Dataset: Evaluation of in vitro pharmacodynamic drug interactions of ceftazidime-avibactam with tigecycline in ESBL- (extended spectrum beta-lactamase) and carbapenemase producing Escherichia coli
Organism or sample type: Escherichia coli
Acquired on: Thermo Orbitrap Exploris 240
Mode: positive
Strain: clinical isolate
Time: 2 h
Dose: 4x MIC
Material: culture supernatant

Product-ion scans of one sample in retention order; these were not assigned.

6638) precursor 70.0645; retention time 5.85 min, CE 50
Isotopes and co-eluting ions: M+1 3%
strong (>30%): 70.0650
weak (<5%): 68.0494 43.0542 41.0385

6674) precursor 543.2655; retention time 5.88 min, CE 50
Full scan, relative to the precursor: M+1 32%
strong (>30%): 222.2814 171.0766 143.0813 86.0964 86.0600 70.0653
medium (5-30%): 355.0579 240.9329

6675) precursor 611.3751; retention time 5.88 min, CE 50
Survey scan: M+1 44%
strong (>30%): 213.1230 70.0650
medium (5-30%): 222.2632 129.0601

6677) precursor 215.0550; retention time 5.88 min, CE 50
strong (>30%): 70.0650

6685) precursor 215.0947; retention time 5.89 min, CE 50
strong (>30%): 70.0650

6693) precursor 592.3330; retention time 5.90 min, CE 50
strong (>30%): 262.9731 234.1258 70.9379 70.0652

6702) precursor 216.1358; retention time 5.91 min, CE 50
strong (>30%): 71.0683 70.0650

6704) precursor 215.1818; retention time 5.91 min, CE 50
strong (>30%): 70.0650

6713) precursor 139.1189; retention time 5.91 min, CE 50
strong (>30%): 92.1101
medium (5-30%): 53.4330 52.6220 47.0533 45.8115 41.2878

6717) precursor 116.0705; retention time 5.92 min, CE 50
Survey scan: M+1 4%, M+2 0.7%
strong (>30%): 70.0651
medium (5-30%): 116.0706

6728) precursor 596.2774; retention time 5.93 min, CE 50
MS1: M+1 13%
strong (>30%): 70.0650
medium (5-30%): 470.7678 247.1110 78.9530

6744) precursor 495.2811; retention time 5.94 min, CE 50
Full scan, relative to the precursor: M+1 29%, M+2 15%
strong (>30%): 228.4386 228.4071 70.0650
medium (5-30%): 299.0635 183.3854 77.4989
